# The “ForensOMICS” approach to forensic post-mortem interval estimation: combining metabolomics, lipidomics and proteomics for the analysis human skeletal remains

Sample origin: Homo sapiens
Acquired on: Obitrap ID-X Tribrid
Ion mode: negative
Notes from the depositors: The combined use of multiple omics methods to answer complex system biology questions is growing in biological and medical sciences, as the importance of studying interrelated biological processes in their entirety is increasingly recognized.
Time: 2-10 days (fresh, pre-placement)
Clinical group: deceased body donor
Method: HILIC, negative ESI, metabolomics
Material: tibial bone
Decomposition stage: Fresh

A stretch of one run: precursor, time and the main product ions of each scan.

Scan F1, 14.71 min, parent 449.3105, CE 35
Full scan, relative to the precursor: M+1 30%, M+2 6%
strong (>30%): 178.948 277.987 168.052 117.072 118.099

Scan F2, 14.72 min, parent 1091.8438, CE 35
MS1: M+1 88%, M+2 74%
strong (>30%): 699.157 944.228 355.316 568.010 431.159 759.853 570.215 552.278 398.247 199.084

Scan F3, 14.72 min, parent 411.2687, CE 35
strong (>30%): 173.404 147.310 147.320
medium (5-30%): 78.918 147.328 147.300 147.291 147.274 147.283 139.006

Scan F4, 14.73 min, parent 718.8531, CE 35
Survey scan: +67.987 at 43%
strong (>30%): 174.956 378.918
medium (5-30%): 361.167 127.126 640.232 687.124 118.932

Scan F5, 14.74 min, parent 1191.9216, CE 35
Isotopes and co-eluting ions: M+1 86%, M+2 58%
strong (>30%): 1056.869 1014.823
medium (5-30%): 1013.819 1055.865 998.792 1068.808 522.945 518.624 408.413 325.898

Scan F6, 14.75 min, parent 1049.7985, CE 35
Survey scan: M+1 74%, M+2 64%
strong (>30%): 413.001 900.531 349.388 662.808 631.503 344.073 361.186 191.085 288.127 244.976

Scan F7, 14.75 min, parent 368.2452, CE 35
strong (>30%): 324.091 224.076 266.013 78.010 173.935

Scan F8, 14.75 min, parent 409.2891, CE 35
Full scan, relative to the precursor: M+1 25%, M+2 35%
strong (>30%): 67.031 272.806 249.195 328.749 122.154 378.775 181.797 69.933

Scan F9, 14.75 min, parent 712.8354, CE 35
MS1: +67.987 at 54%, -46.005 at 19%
strong (>30%): 304.914 174.956
medium (5-30%): 701.490 616.102 99.932 679.278 161.085 431.757

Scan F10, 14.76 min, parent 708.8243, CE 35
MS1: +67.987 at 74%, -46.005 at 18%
strong (>30%): 164.928 174.956 368.889 232.916 300.902 487.858 242.943 248.028 340.111 300.111

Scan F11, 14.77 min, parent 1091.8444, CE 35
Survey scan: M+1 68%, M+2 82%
strong (>30%): 589.445 515.008 193.903 328.666 451.498 204.023 269.066 184.106 122.085 109.869

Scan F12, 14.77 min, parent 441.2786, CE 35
strong (>30%): 304.913 174.955 146.960
medium (5-30%): 239.110 303.275 408.651 158.853 307.746 131.840 362.401
